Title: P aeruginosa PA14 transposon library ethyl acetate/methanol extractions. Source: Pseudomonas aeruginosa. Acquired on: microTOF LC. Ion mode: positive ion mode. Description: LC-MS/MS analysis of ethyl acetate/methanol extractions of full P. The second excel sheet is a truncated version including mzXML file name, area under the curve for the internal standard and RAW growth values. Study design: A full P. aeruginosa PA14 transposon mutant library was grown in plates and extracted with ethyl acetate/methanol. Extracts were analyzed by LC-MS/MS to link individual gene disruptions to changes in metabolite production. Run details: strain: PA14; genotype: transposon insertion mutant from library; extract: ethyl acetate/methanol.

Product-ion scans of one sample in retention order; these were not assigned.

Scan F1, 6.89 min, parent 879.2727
  471.1054/100
  473.1019/44
  472.1067/24
  172.1161/18
  474.1012/9
  116.0538/6
  286.0364/5
  475.1068/5
  173.1203/5
  288.0346/3

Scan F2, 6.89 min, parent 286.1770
  286.1795/100
  175.0627/64
  186.0545/62
  146.0631/21
  147.0690/14
  201.0745/14
  159.0628/13
  200.0826/10
  284.3092/9
  176.0757/7
  258.1877/7
  148.0658/7
  129.0567/7
  130.0579/7

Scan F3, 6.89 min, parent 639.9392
  166.0888/100
  283.2650/98
  180.1076/86
  155.0968/84
  581.6199/80
  145.0794/78
  89.0588/68
  261.1150/68
  333.1895/66
  339.3180/66
  432.3898/64
  227.1540/62
  133.0848/60
  311.3001/56

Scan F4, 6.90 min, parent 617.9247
  199.1218/100
  245.2443/71
  391.1926/61
  580.1144/61
  415.2139/58
  527.4351/56
  183.1227/54
  188.0985/54
  91.0763/51
  89.0499/49
  155.0968/47
  115.0628/46
  135.1072/44
  575.1356/44

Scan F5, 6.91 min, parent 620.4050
  620.4117/100
  166.0885/5
  549.6957/3
  377.2110/3
  131.0701/2
  429.2932/2
  551.3109/2
  513.3593/2
  294.2283/2
  378.2137/2
  470.3389/2
  491.3171/2
  144.0737/2
  290.1750/2

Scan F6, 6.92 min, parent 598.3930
  598.4010/100
  596.2952/23
  380.2635/5
  177.1089/4
  199.0945/4
  188.1070/4
  375.4067/4
  216.1371/3
  596.5898/3
  149.1301/3
  441.2080/2
  463.2329/2
  595.3242/2
  343.3332/2

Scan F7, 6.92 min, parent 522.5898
  522.5943/100
  298.3470/14
  270.3124/6
  271.3148/2
  268.2908/1
  85.1006/1
  175.0620/1
  282.3313/1
  296.3232/1
  247.1643/1
  463.2719/1
  467.9091/1
  299.3489/1
  275.1201/1

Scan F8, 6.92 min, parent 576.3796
  576.3832/100
  89.0605/8
  298.3507/8
  326.3802/6
  564.7416/5
  133.0836/5
  490.1592/5
  573.4355/5
  147.0899/4
  172.1226/4
  245.1841/4
  128.0303/4
  199.0496/4
  188.0983/4

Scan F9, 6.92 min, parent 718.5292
  577.5154/100
  578.5167/61
  239.2393/18
  109.0978/17
  265.2487/16
  308.2862/16
  393.2371/10
  282.2808/9
  95.0854/8
  313.2813/8
  266.2534/7
  339.2932/7
  155.0093/7
  563.8937/7

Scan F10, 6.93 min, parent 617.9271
  177.1109/100
  89.0636/91
  219.1745/80
  306.1884/59
  147.1054/56
  288.1481/55
  144.0828/53
  158.9624/50
  377.2119/50
  614.3487/48
  427.3013/47
  211.0879/45
  188.1070/44
  515.2241/44

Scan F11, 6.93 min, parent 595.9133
  177.1112/100
  144.0751/73
  260.1679/56
  497.2767/55
  335.2672/52
  486.2440/52
  166.0885/50
  85.0948/47
  310.3014/47
  593.3607/45
  313.2780/42
  375.2091/42
  558.3976/41
  416.2661/39

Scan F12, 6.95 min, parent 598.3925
  598.3951/100
  333.1817/6
  166.0888/5
  596.3053/4
  499.3043/4
  444.2665/3
  497.2836/3
  339.2945/3
  484.5875/2
  130.0652/2
  249.1427/2
  378.6995/2
  453.6665/2
  523.2713/2

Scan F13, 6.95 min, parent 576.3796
  576.3837/100
  144.0753/6
  89.0610/5
  177.1091/4
  551.3715/4
  160.1220/4
  449.7920/4
  106.0700/4
  445.1954/4
  573.4401/4
  111.1179/4
  134.0867/4
  496.6729/4
  235.0510/4

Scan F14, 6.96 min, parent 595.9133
  343.2628/100
  289.1557/91
  406.1333/84
  594.3711/84
  259.1617/75
  391.1926/75
  414.3052/72
  443.3131/72
  399.3027/69
  485.3314/69
  339.2475/66
  425.3803/66
  349.9795/63
  497.1418/63

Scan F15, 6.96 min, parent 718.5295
  577.5151/100
  578.5192/57
  239.2342/26
  579.5239/18
  265.2625/15
  109.1000/15
  308.2934/12
  313.2750/11
  185.1120/10
  321.2485/10
  247.2448/9
  97.1037/9
  111.0775/9
  715.1152/8

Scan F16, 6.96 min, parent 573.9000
  445.2075/100
  571.4045/92
  454.4407/87
  217.1131/84
  305.0745/84
  347.1591/82
  288.1810/71
  334.0898/68
  525.2854/61
  301.1239/58
  256.9704/55
  431.1781/55
  395.4020/53
  544.5378/53

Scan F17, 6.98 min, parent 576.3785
  537.3168/100
  368.1469/89
  148.1202/73
  95.0421/68
  291.1146/68
  361.1211/68
  167.1173/66
  573.3990/64
  235.0610/61
  120.0802/57
  327.3900/57
  261.1358/55
  362.1393/55
  389.1281/55

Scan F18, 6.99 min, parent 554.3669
  551.6368/100
  550.6250/31
  552.6407/31
  298.3525/8
  299.3548/6
  546.3693/4
  552.3212/4
  502.0146/4
  148.0814/3
  525.2712/3
  342.1539/3
  543.3787/3
  391.3064/3
  513.4037/3

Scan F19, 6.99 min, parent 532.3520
  532.3580/100
  530.3782/9
  177.1007/8
  155.1049/7
  216.0907/7
  221.1612/7
  97.0975/7
  430.3513/7
  377.2251/6
  306.9815/6
  347.1357/6
  348.1815/5
  405.1836/5
  529.4005/5

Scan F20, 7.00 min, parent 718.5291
  577.5187/100
  578.5224/41
  282.2834/16
  239.2384/13
  579.5344/11
  308.2874/10
  121.1022/9
  95.0828/9
  313.2654/8
  558.3837/8
  265.2471/7
  109.0981/7
  93.0763/6
  123.1166/5

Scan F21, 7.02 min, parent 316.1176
  260.0585/100
  316.1212/69
  262.0540/45
  314.2029/30
  261.0630/28
  196.0750/21
  231.0804/16
  300.2378/15
  188.0695/11
  213.1115/11
  105.0678/11
  151.0980/11
  197.0759/11
  230.1194/11

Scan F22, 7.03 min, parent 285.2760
  200.0706/100
  186.0508/86
  175.0586/84
  201.0689/79
  188.0721/60
  174.0345/47
  147.0666/43
  169.0589/40
  153.1341/37
  146.0557/35
  184.0840/35
  240.2387/32
  270.2047/31
  198.0973/30

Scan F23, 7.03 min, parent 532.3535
  532.3600/100
  530.4069/13
  177.1087/10
  133.0963/9
  73.0315/7
  529.2361/7
  329.1907/7
  163.0629/6
  330.1976/6
  291.1311/5
  363.1822/5
  459.2764/5
  516.5267/5
  529.4811/5

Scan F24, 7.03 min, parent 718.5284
  577.5156/100
  578.5220/26
  282.2831/14
  579.5121/13
  265.2572/9
  135.1143/9
  95.0836/8
  247.2343/6
  716.4334/6
  527.3227/6
  580.5278/6
  497.2829/6
  149.1300/5
  205.1933/5

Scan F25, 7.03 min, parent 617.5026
  617.5066/100
  615.5021/43
  407.3280/15
  86.0972/14
  600.4771/12
  575.1803/12
  240.9604/12
  614.3483/11
  329.2396/10
  281.1365/10
  614.5695/10
  457.2978/8
  95.0792/8
  554.5780/8

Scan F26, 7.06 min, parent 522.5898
  522.5946/100
  270.3166/11
  298.3483/10
  268.3009/2
  286.1819/2
  282.1418/1
  323.2156/1
  299.3511/1
  270.1816/1
  183.0618/1
  85.1005/1
  221.1983/1
  321.2590/1
  387.3057/1

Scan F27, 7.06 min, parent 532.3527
  280.8265/100
  127.0368/82
  458.4568/82
  529.3073/82
  403.2202/77
  360.3451/74
  487.3403/72
  402.4028/69
  345.1540/67
  244.1369/64
  297.1873/64
  297.8580/64
  298.3643/64
  473.3983/64

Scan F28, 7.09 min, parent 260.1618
  260.1654/100
  175.0625/28
  186.0541/14
  176.0649/13
  188.0677/8
  146.0598/8
  147.0685/8
  159.0591/7
  202.0918/6
  242.1594/6
  190.0880/6
  198.0886/5
  214.1228/5
  187.0670/5

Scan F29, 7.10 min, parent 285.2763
  186.0554/100
  175.0609/29
  201.0782/23
  200.0672/22
  188.0683/21
  147.0668/16
  174.0540/15
  183.0672/11
  187.0595/11
  160.0399/11
  176.0632/11
  159.0608/11
  232.8766/10
  228.1059/10

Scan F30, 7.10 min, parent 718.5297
  577.5155/100
  578.5193/42
  282.2813/19
  265.2502/12
  239.2352/9
  123.1164/9
  97.0991/8
  308.2891/7
  247.2432/7
  579.5129/6
  71.0838/6
  113.0952/6
  716.4568/5
  95.0844/5

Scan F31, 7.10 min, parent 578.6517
  578.6597/100
  298.3529/20
  326.3707/10
  135.1515/5
  172.1144/4
  576.9039/4
  327.3894/4
  343.1326/4
  315.1538/3
  145.0639/3
  374.3455/3
  517.4548/3
  263.1168/3
  296.3533/3

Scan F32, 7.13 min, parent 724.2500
  683.2311/100
  685.2293/49
  684.2347/36
  667.2044/15
  359.0464/11
  686.2339/10
  399.0698/8
  401.0665/7
  241.1982/7
  549.2101/6
  627.1670/5
  279.1239/5
  721.3688/4
  333.0359/4

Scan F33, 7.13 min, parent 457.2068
  246.1008/100
  247.1069/47
  413.2668/19
  455.3449/17
  337.1369/14
  142.0699/13
  301.1345/12
  196.0897/12
  197.0848/12
  414.2739/10
  302.1365/10
  143.0669/10
  248.1146/8
  457.2105/8

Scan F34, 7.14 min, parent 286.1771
  286.1796/100
  175.0620/75
  186.0555/39
  189.0813/17
  172.0778/16
  174.0562/15
  185.0769/12
  133.0551/12
  176.0679/10
  149.9562/10
  184.1761/10
  200.0793/10
  95.0854/9
  146.0591/9

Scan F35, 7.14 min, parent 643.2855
  643.2936/100
  640.4052/9
  283.2592/8
  345.1779/7
  250.1795/6
  288.1912/6
  279.1237/6
  165.1287/6
  355.1611/6
  251.1867/5
  133.0845/5
  414.2524/5
  571.3801/5
  285.2635/4

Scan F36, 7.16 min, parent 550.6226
  550.6288/100
  298.3466/11
  299.3515/2
  548.6085/1
  296.3310/1

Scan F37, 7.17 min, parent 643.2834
  643.2929/100
  155.0647/11
  375.3322/9
  228.1440/9
  316.1272/8
  413.0597/8
  258.1461/8
  540.4982/8
  283.2672/7
  345.2488/6
  235.0505/6
  250.1795/6
  188.0718/5
  640.5573/5

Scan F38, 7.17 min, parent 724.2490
  683.2312/100
  685.2336/41
  684.2322/26
  667.2039/15
  686.2318/11
  669.1936/6
  223.0534/5
  668.1947/5
  333.0294/4
  359.0534/4
  335.0249/4
  417.0961/3
  349.0730/3
  415.0999/3

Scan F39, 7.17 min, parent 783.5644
  393.2957/100
  413.2652/55
  394.2998/15
  414.2676/14
  301.1431/6
  395.3031/4
  415.2646/3
  314.2148/2
  286.1820/2

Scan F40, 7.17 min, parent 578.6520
  578.6573/100
  298.3414/12
  326.3780/5
  575.4052/4
  316.2859/3
  185.0812/3
  221.1510/2
  576.8475/2
  299.3513/2
  286.1927/2
  376.3826/2
  413.2410/2
  273.1357/2
  478.9760/2

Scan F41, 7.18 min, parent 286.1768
  286.1797/100
  186.0554/75
  175.0627/59
  188.0728/31
  147.0666/22
  202.0837/21
  189.0784/16
  201.0761/14
  172.0696/13
  198.0883/12
  159.0668/11
  284.2871/9
  168.9759/8
  174.0572/8

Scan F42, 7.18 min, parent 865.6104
  865.6212/100
  475.3976/13
  473.3855/13
  338.2261/12
  496.2882/12
  551.4300/12
  278.2156/11
  347.1702/11
  339.3641/10
  133.0844/9
  503.3134/9
  593.4687/9
  413.2617/9
  432.0839/9

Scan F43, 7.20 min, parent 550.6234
  550.6314/100
  298.3483/11
  299.3482/3
  548.6093/1
  296.3312/1

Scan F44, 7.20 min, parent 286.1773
  186.0559/100
  175.0623/93
  187.0524/48
  188.0663/42
  189.0789/32
  146.0643/31
  202.0867/24
  156.0827/18
  183.0399/17
  176.0626/17
  200.1062/16
  258.1775/16
  196.0664/15
  201.0839/15

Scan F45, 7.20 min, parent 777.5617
  777.5699/100
  288.1971/6
  286.1799/6
  660.7908/3
  283.9656/3
  427.2755/3
  627.7081/3
  175.0959/3
  469.4966/3
  500.3874/3
  101.1011/3
  316.1280/3
  389.2534/3
  263.1687/2

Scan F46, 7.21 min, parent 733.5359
  733.5452/100
  309.3871/4
  201.1326/2
  393.3057/2
  368.3517/2
  396.3151/2
  309.1068/2
  277.2072/2
  391.2808/2
  272.1964/2
  344.2082/2
  350.2299/2
  253.1631/2
  299.2354/2

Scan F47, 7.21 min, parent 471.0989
  172.1142/100
  117.0541/23
  469.3694/23
  116.0520/20
  286.0304/20
  125.0264/13
  319.2181/11
  204.0904/10
  469.1100/10
  174.1021/10
  118.0492/9
  173.1194/9
  383.2654/9
  428.3096/9

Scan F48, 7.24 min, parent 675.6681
  338.3420/100
  321.3160/22
  339.3485/20
  303.3047/12
  167.1437/7
  156.1380/6
  322.3179/4
  198.1850/4
  135.1156/4
  340.3496/4
  111.1060/4
  212.2002/3
  226.2151/3
  184.1712/3

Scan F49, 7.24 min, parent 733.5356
  733.5440/100
  177.1086/9
  393.3136/5
  196.0838/3
  260.1470/3
  151.1527/3
  238.1290/3
  377.2362/3
  591.5090/3
  398.2995/3
  399.2635/3
  559.3764/3
  397.2762/3
  563.4245/2

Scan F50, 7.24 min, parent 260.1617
  260.1651/100
  175.0633/44
  159.0661/13
  172.0806/12
  147.0665/12
  188.0718/8
  186.0515/7
  200.1029/7
  160.0732/6
  174.0512/6
  189.0521/5
  258.1458/5
  132.9888/5
  176.0668/5

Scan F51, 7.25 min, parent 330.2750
  330.2762/100
  314.2477/15
  315.2480/8
  240.2637/7
  328.2198/4
  213.1393/4
  188.0806/4
  316.2537/4
  160.1700/4
  317.2691/4
  300.2473/3
  216.1369/3
  259.1918/3
  256.1631/3

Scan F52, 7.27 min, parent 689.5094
  689.5132/100
  288.1965/11
  260.1558/9
  686.4263/6
  536.6063/5
  270.1933/4
  130.1590/4
  271.1476/4
  172.1091/4
  199.1117/3
  343.0720/3
  417.2404/3
  432.3344/3
  472.1912/3

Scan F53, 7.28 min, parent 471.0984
  172.1145/100
  469.3775/38
  116.0511/19
  471.1054/14
  286.1703/10
  232.0495/9
  468.4589/7
  123.1159/7
  181.1003/7
  467.3526/7
  117.0604/6
  245.1831/6
  286.0345/6
  455.4444/6

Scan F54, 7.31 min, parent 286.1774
  286.1803/100
  175.0599/42
  186.0552/39
  189.0756/13
  146.0598/12
  202.0911/11
  187.0557/8
  188.0751/7
  241.2271/7
  177.0235/6
  147.0740/6
  172.0720/6
  174.0593/6
  198.0879/6

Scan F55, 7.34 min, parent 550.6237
  550.6279/100
  298.3467/11
  299.3486/2
  296.3310/1
  548.6112/1

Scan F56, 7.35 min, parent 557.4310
  557.4390/100
  554.6480/29
  288.1896/18
  553.6392/15
  425.4311/13
  258.0535/10
  289.1936/9
  329.1668/9
  362.0647/9
  225.1592/8
  130.1552/8
  316.2286/8
  419.1569/8
  552.8219/8

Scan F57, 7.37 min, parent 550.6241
  550.6284/100
  298.3468/11
  299.3490/3
  296.3321/1
  548.6100/1

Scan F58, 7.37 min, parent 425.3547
  425.3576/100
  423.3220/52
  407.2922/5
  391.2599/4
  164.0818/3
  163.1442/2
  397.3297/2
  353.2414/2
  102.0902/2
  137.0922/2
  331.2985/2
  212.8414/2
  326.2594/2
  396.3646/2

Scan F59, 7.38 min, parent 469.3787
  469.3831/100
  466.5312/96
  172.1145/55
  467.5302/33
  173.1218/16
  286.0270/14
  467.3862/10
  298.3442/9
  116.0513/9
  266.0966/8
  214.2528/7
  278.0985/6
  272.1883/6
  304.3615/6

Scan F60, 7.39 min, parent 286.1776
  286.1787/100
  186.0524/92
  175.0595/78
  174.0541/17
  284.3307/15
  202.0756/14
  198.0947/12
  187.0556/12
  203.0984/12
  227.1341/12
  96.0886/10
  147.0665/9
  146.0585/9
  158.0586/9
